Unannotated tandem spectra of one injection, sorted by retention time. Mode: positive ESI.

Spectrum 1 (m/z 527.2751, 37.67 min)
peaks = [
    (133.106,0.153),
    (177.161,0.194),
    (199.250,0.122),
    (221.243,0.304),
    (230.292,0.070),
    (251.818,0.215),
    (265.191,0.114),
    (273.818,0.159),
    (309.195,0.122),
    (319.736,0.109),
    (327.336,0.052),
    (341.970,0.457),
    (357.245,0.153),
    (363.985,0.200),
    (384.166,0.072),
    (385.948,0.133),
    (392.449,0.053),
    (397.114,0.035),
    (406.494,1.000),
    (414.804,0.844),
    (483.156,0.161),
    (503.514,0.085),
    (504.831,0.096),
    (505.555,0.086),
    (510.557,0.039),
    (518.293,0.184),
    (519.096,0.075),
    (520.275,0.065)
]

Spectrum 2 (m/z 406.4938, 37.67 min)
peaks = [
    (116.990,0.036),
    (133.114,0.853),
    (133.987,0.060),
    (155.125,0.172),
    (177.216,1.000),
    (185.109,0.054),
    (222.131,0.041),
    (239.219,0.058),
    (244.285,0.076),
    (244.896,0.031),
    (251.726,0.053),
    (263.323,0.022),
    (265.224,0.734),
    (266.144,0.054),
    (267.315,0.069),
    (283.351,0.047),
    (287.177,0.224),
    (308.306,0.029),
    (309.378,0.201),
    (310.318,0.051),
    (318.937,0.089),
    (353.187,0.086),
    (362.322,0.492),
    (363.032,0.064),
    (375.227,0.051),
    (385.388,0.054),
    (397.195,0.027)
]

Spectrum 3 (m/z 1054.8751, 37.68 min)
peaks = [
    (309.316,0.053),
    (353.268,0.040),
    (357.260,0.044),
    (397.253,0.032),
    (441.401,0.034),
    (485.429,0.031),
    (529.305,0.022),
    (573.458,0.026),
    (617.400,0.020),
    (661.350,0.027),
    (811.594,0.031),
    (947.763,0.021),
    (991.710,0.022),
    (1035.718,1.000),
    (1036.694,0.536),
    (1037.783,0.192),
    (1038.872,0.025)
]

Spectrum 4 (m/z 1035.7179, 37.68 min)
peaks = [
    (221.274,0.259),
    (265.257,0.477),
    (309.282,0.438),
    (311.276,0.172),
    (353.333,0.509),
    (357.178,1.000),
    (358.295,0.152),
    (397.311,0.317),
    (441.379,0.463),
    (485.411,0.542),
    (529.293,0.353),
    (573.519,0.450),
    (577.191,0.185),
    (617.559,0.263),
    (661.498,0.246),
    (683.603,0.157),
    (709.436,0.309),
    (727.849,0.248),
    (753.385,0.261),
    (811.659,0.597),
    (812.715,0.232),
    (903.680,0.244),
    (929.637,0.180),
    (947.728,0.741),
    (948.734,0.295),
    (991.795,0.640),
    (992.707,0.180),
    (1017.518,0.173)
]

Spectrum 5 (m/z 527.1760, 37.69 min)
peaks = [
    (133.167,0.111),
    (177.199,0.088),
    (221.159,0.218),
    (221.996,0.033),
    (229.822,0.177),
    (243.227,0.070),
    (265.147,0.059),
    (273.750,0.097),
    (295.747,0.046),
    (309.097,0.063),
    (317.834,0.023),
    (319.893,0.075),
    (341.744,0.149),
    (353.319,0.047),
    (357.305,0.091),
    (358.394,0.021),
    (363.761,0.076),
    (375.397,0.027),
    (385.982,0.106),
    (397.400,0.027),
    (415.017,1.000),
    (416.025,0.051),
    (483.076,0.121),
    (503.397,0.039),
    (505.095,0.148),
    (518.282,0.037)
]

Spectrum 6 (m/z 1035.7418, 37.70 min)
peaks = [
    (221.176,0.225),
    (223.138,0.182),
    (265.078,0.436),
    (309.271,0.445),
    (311.276,0.250),
    (313.200,0.770),
    (353.298,0.409),
    (357.302,0.624),
    (397.437,0.583),
    (399.426,0.291),
    (441.376,0.278),
    (485.263,0.310),
    (529.439,0.278),
    (533.176,0.219),
    (573.278,0.455),
    (595.622,0.379),
    (617.331,0.298),
    (661.353,0.214),
    (684.537,0.208),
    (749.626,0.193),
    (793.500,0.185),
    (811.660,1.000),
    (812.727,0.198),
    (841.704,0.245),
    (859.715,0.242),
    (947.548,0.733),
    (991.742,0.877),
    (992.904,0.215)
]

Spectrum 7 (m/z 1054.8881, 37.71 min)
peaks = [
    (265.313,0.034),
    (309.193,0.044),
    (313.326,0.044),
    (353.352,0.038),
    (357.312,0.044),
    (397.361,0.034),
    (441.281,0.033),
    (485.408,0.033),
    (529.331,0.035),
    (573.522,0.022),
    (617.434,0.021),
    (811.532,0.029),
    (947.793,0.023),
    (991.811,0.022),
    (1035.701,1.000),
    (1036.740,0.553),
    (1037.691,0.188),
    (1038.805,0.035)
]

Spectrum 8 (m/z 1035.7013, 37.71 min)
peaks = [
    (265.122,0.334),
    (309.320,0.606),
    (310.376,0.162),
    (313.292,0.507),
    (353.079,0.768),
    (355.151,0.308),
    (357.271,0.868),
    (358.346,0.232),
    (397.444,0.428),
    (441.326,0.732),
    (485.519,0.487),
    (529.355,0.502),
    (551.508,0.205),
    (573.457,0.609),
    (577.464,0.427),
    (617.426,0.580),
    (639.684,0.209),
    (661.641,0.236),
    (683.705,0.168),
    (705.458,0.229),
    (797.560,0.172),
    (811.625,0.602),
    (812.731,0.252),
    (815.847,0.250),
    (903.693,0.207),
    (929.699,0.323),
    (947.637,0.633),
    (991.736,1.000)
]

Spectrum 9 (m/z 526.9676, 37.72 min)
peaks = [
    (133.152,0.175),
    (177.145,0.161),
    (199.205,0.144),
    (221.231,0.339),
    (251.749,0.214),
    (265.246,0.128),
    (273.793,0.212),
    (295.955,0.105),
    (309.249,0.085),
    (313.283,0.152),
    (319.917,0.174),
    (327.269,0.059),
    (341.998,0.389),
    (353.291,0.066),
    (357.328,0.168),
    (364.005,0.208),
    (384.257,0.091),
    (385.944,0.146),
    (406.453,1.000),
    (414.788,0.912),
    (415.490,0.559),
    (483.150,0.154),
    (503.417,0.068),
    (504.818,0.150),
    (505.552,0.085),
    (509.358,0.072),
    (518.260,0.181),
    (518.961,0.054)
]

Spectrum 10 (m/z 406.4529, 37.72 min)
peaks = [
    (133.090,0.425),
    (134.173,0.031),
    (175.181,0.060),
    (177.178,0.921),
    (177.984,0.091),
    (195.217,0.083),
    (196.133,0.027),
    (222.170,0.036),
    (222.936,0.031),
    (239.288,0.061),
    (243.127,1.000),
    (243.749,0.206),
    (265.178,0.603),
    (283.168,0.067),
    (284.265,0.022),
    (309.301,0.154),
    (362.382,0.310),
    (363.384,0.032),
    (364.026,0.069),
    (384.297,0.352)
]

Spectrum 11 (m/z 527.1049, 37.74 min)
peaks = [
    (133.115,0.124),
    (177.133,0.104),
    (199.242,0.091),
    (221.205,0.188),
    (273.807,0.124),
    (295.894,0.040),
    (309.256,0.061),
    (313.325,0.108),
    (317.755,0.027),
    (319.697,0.080),
    (341.764,0.215),
    (353.283,0.059),
    (357.341,0.119),
    (362.404,0.036),
    (363.863,0.151),
    (384.356,0.026),
    (385.898,0.097),
    (392.660,0.034),
    (406.290,0.602),
    (406.936,0.197),
    (414.995,1.000),
    (415.931,0.058),
    (483.108,0.119),
    (503.461,0.054),
    (504.783,0.090),
    (505.527,0.060),
    (518.418,0.061),
    (520.507,0.038)
]

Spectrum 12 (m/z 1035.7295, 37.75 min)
peaks = [
    (265.141,0.752),
    (309.348,0.712),
    (313.342,0.939),
    (314.318,0.230),
    (353.348,0.256),
    (357.268,0.845),
    (358.333,0.296),
    (397.247,0.594),
    (401.325,0.219),
    (441.397,0.634),
    (485.466,0.505),
    (487.480,0.204),
    (529.393,0.725),
    (533.535,0.247),
    (573.382,0.266),
    (617.391,0.343),
    (661.559,0.536),
    (753.291,0.236),
    (771.834,0.249),
    (811.655,1.000),
    (812.636,0.380),
    (815.747,0.242),
    (859.491,0.264),
    (886.675,0.228),
    (929.577,0.202),
    (947.552,0.622),
    (948.645,0.322),
    (991.737,0.815)
]

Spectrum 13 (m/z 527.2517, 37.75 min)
peaks = [
    (133.081,0.136),
    (177.125,0.086),
    (230.275,0.041),
    (265.213,0.103),
    (273.821,0.144),
    (295.745,0.082),
    (309.105,0.056),
    (319.829,0.125),
    (327.277,0.048),
    (341.819,0.243),
    (357.267,0.119),
    (363.874,0.132),
    (384.288,0.058),
    (385.997,0.086),
    (397.371,0.040),
    (406.262,0.508),
    (406.978,0.229),
    (407.936,0.059),
    (414.988,1.000),
    (415.855,0.108),
    (445.467,0.043),
    (483.199,0.102),
    (503.469,0.061),
    (504.827,0.110),
    (505.585,0.054),
    (517.900,0.058),
    (518.670,0.165),
    (519.707,0.040)
]

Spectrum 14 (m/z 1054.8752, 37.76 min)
peaks = [
    (265.287,0.037),
    (309.300,0.039),
    (353.303,0.042),
    (357.362,0.060),
    (397.352,0.040),
    (441.384,0.032),
    (485.468,0.037),
    (529.339,0.031),
    (573.296,0.022),
    (617.513,0.022),
    (811.632,0.025),
    (991.755,0.022),
    (1035.639,1.000),
    (1036.712,0.537),
    (1037.717,0.169),
    (1038.914,0.020)
]

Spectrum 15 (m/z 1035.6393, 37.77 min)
peaks = [
    (265.194,0.396),
    (309.278,0.455),
    (313.302,0.805),
    (353.260,0.441),
    (357.268,1.000),
    (397.388,0.441),
    (441.275,0.520),
    (485.331,0.371),
    (487.458,0.182),
    (529.390,0.492),
    (573.477,0.552),
    (617.494,0.591),
    (639.594,0.236),
    (661.530,0.274),
    (665.337,0.226),
    (683.615,0.188),
    (705.358,0.185),
    (709.232,0.196),
    (723.695,0.208),
    (749.579,0.263),
    (753.766,0.188),
    (771.679,0.246),
    (797.162,0.201),
    (811.625,0.901),
    (903.815,0.202),
    (947.677,0.894),
    (991.783,0.662),
    (992.763,0.192)
]

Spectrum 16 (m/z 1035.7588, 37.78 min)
peaks = [
    (221.068,0.296),
    (265.256,0.701),
    (309.314,0.547),
    (327.331,0.226),
    (353.285,0.561),
    (355.372,0.200),
    (357.263,1.000),
    (397.377,0.529),
    (401.414,0.216),
    (441.138,0.284),
    (485.393,0.498),
    (529.338,0.332),
    (533.584,0.198),
    (573.355,0.212),
    (617.350,0.224),
    (639.797,0.361),
    (661.672,0.213),
    (683.508,0.272),
    (723.480,0.300),
    (753.444,0.203),
    (771.660,0.326),
    (793.375,0.199),
    (811.638,0.751),
    (815.636,0.224),
    (947.646,0.345),
    (948.785,0.477),
    (991.888,0.633),
    (992.712,0.282)
]

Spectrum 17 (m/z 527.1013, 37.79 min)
peaks = [
    (177.119,0.129),
    (199.188,0.126),
    (207.760,0.089),
    (229.782,0.253),
    (243.153,0.078),
    (251.777,0.209),
    (273.837,0.180),
    (295.773,0.075),
    (309.225,0.094),
    (313.331,0.122),
    (319.696,0.138),
    (341.888,0.384),
    (353.249,0.065),
    (357.276,0.150),
    (363.962,0.154),
    (384.204,0.039),
    (386.064,0.103),
    (393.163,0.037),
    (397.100,0.033),
    (406.420,0.921),
    (414.802,1.000),
    (415.481,0.300),
    (483.073,0.163),
    (503.452,0.076),
    (504.848,0.109),
    (505.479,0.080),
    (518.514,0.127),
    (520.391,0.033)
]

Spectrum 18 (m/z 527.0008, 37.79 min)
peaks = [
    (177.121,0.129),
    (199.143,0.083),
    (221.255,0.220),
    (243.196,0.097),
    (251.805,0.180),
    (265.210,0.109),
    (309.206,0.067),
    (319.788,0.109),
    (341.953,0.291),
    (353.372,0.046),
    (357.333,0.121),
    (363.944,0.144),
    (384.339,0.054),
    (385.374,0.035),
    (385.997,0.063),
    (406.396,0.675),
    (407.469,0.103),
    (414.994,1.000),
    (415.959,0.104),
    (429.793,0.038),
    (445.439,0.064),
    (483.167,0.146),
    (503.312,0.062),
    (504.737,0.118),
    (505.590,0.053),
    (509.315,0.052),
    (518.198,0.192),
    (519.046,0.055)
]

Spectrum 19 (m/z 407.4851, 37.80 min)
peaks = [
    (360.354,1.000),
    (361.404,0.240)
]

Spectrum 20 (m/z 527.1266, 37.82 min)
peaks = [
    (133.116,0.150),
    (177.149,0.156),
    (221.254,0.235),
    (229.771,0.289),
    (243.204,0.104),
    (251.843,0.174),
    (265.115,0.127),
    (273.888,0.173),
    (295.683,0.074),
    (309.296,0.075),
    (313.320,0.133),
    (319.853,0.184),
    (341.868,0.343),
    (353.318,0.067),
    (357.214,0.172),
    (362.336,0.031),
    (363.866,0.196),
    (386.018,0.135),
    (406.476,0.887),
    (407.664,0.061),
    (414.792,1.000),
    (415.491,0.334),
    (482.996,0.148),
    (483.888,0.047),
    (503.411,0.062),
    (505.094,0.167),
    (518.505,0.109),
    (520.540,0.034)
]

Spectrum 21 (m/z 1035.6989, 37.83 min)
peaks = [
    (221.018,0.158),
    (265.180,0.554),
    (309.332,0.666),
    (313.352,0.864),
    (353.257,0.339),
    (357.344,1.000),
    (397.408,0.427),
    (441.369,0.619),
    (485.307,0.390),
    (529.416,0.254),
    (573.410,0.725),
    (577.237,0.157),
    (617.328,0.396),
    (618.764,0.219),
    (639.544,0.189),
    (661.305,0.303),
    (665.427,0.152),
    (723.441,0.171),
    (727.699,0.157),
    (749.383,0.272),
    (771.603,0.156),
    (811.497,0.704),
    (859.621,0.225),
    (885.678,0.169),
    (947.679,0.575),
    (948.648,0.482),
    (991.822,0.564),
    (992.786,0.348)
]

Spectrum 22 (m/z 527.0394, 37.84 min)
peaks = [
    (199.128,0.092),
    (207.778,0.104),
    (221.268,0.221),
    (251.759,0.217),
    (265.301,0.109),
    (273.702,0.112),
    (287.330,0.043),
    (295.866,0.079),
    (309.202,0.060),
    (313.373,0.103),
    (319.700,0.088),
    (327.367,0.058),
    (341.931,0.297),
    (353.346,0.067),
    (357.184,0.104),
    (363.933,0.146),
    (384.189,0.063),
    (386.026,0.068),
    (392.826,0.061),
    (406.290,0.463),
    (407.050,0.284),
    (415.015,1.000),
    (445.428,0.077),
    (483.149,0.132),
    (503.296,0.047),
    (504.912,0.101),
    (509.380,0.043),
    (517.880,0.093)
]

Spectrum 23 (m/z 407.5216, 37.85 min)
peaks = [
    (360.375,1.000)
]

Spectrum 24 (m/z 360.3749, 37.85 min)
peaks = [
    (301.009,0.110),
    (332.128,0.241),
    (343.120,1.000)
]

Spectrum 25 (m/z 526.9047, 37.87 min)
peaks = [
    (133.109,0.152),
    (177.127,0.098),
    (199.148,0.095),
    (221.160,0.185),
    (222.042,0.032),
    (243.276,0.111),
    (274.310,0.025),
    (287.166,0.031),
    (295.848,0.076),
    (309.236,0.044),
    (313.347,0.111),
    (317.812,0.042),
    (319.758,0.088),
    (341.874,0.311),
    (353.232,0.039),
    (357.272,0.136),
    (363.700,0.126),
    (364.331,0.034),
    (385.808,0.094),
    (397.341,0.032),
    (406.297,0.522),
    (406.987,0.212),
    (415.029,1.000),
    (415.927,0.053),
    (483.115,0.141),
    (503.336,0.053),
    (505.091,0.131),
    (518.368,0.070)
]

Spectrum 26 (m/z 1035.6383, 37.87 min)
peaks = [
    (221.129,0.188),
    (265.236,0.599),
    (309.335,0.988),
    (313.314,0.930),
    (353.403,0.476),
    (357.294,0.825),
    (397.337,1.000),
    (441.273,0.331),
    (485.272,0.660),
    (486.356,0.219),
    (529.511,0.601),
    (573.389,0.716),
    (617.426,0.378),
    (661.579,0.452),
    (665.208,0.191),
    (683.704,0.348),
    (705.459,0.538),
    (749.434,0.289),
    (753.482,0.301),
    (797.358,0.238),
    (811.519,0.928),
    (815.457,0.193),
    (885.227,0.197),
    (903.894,0.434),
    (947.965,0.476),
    (948.731,0.271),
    (991.605,0.931),
    (1016.973,0.203)
]

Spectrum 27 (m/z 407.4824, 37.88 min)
peaks = [
    (360.361,1.000),
    (361.391,0.244),
    (362.402,0.032)
]

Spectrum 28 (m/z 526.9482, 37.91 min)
peaks = [
    (133.099,0.158),
    (177.155,0.134),
    (207.782,0.092),
    (221.146,0.190),
    (221.868,0.056),
    (229.769,0.254),
    (243.146,0.084),
    (251.807,0.205),
    (265.179,0.106),
    (309.261,0.051),
    (313.267,0.100),
    (319.881,0.135),
    (341.900,0.371),
    (353.369,0.050),
    (357.344,0.118),
    (362.385,0.040),
    (363.816,0.130),
    (384.442,0.043),
    (385.778,0.100),
    (392.728,0.049),
    (397.345,0.047),
    (406.477,0.740),
    (407.474,0.061),
    (414.955,1.000),
    (415.937,0.048),
    (483.022,0.123),
    (503.314,0.074),
    (504.880,0.156)
]

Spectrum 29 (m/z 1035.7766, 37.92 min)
peaks = [
    (221.168,0.252),
    (265.121,0.529),
    (309.235,0.415),
    (311.259,0.175),
    (313.365,0.850),
    (353.255,0.867),
    (355.423,0.276),
    (357.363,1.000),
    (397.378,0.429),
    (441.329,0.547),
    (485.412,0.346),
    (529.121,0.333),
    (531.544,0.183),
    (573.428,0.408),
    (617.356,0.294),
    (661.349,0.282),
    (683.448,0.193),
    (705.414,0.368),
    (709.480,0.178),
    (753.478,0.397),
    (797.272,0.221),
    (811.551,0.823),
    (812.484,0.339),
    (929.692,0.417),
    (947.772,0.628),
    (991.921,0.764),
    (992.854,0.334),
    (1017.728,0.173)
]

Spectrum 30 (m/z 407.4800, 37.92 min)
peaks = [
    (360.435,1.000),
    (361.401,0.270)
]

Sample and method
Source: Natrarchaeobius haloalkaliphilus
Acquired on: LTQ XL
Material: archaeal biomass lipid extract
Setting: hypersaline lake isolate
Project: Lipidome of archaea From Hypersaline Lakes2
Keywords: amylolytic natronoarchaea, sulfur-respiring haloarchaea, hypersaline lakes, lipids, archaea
MassIVE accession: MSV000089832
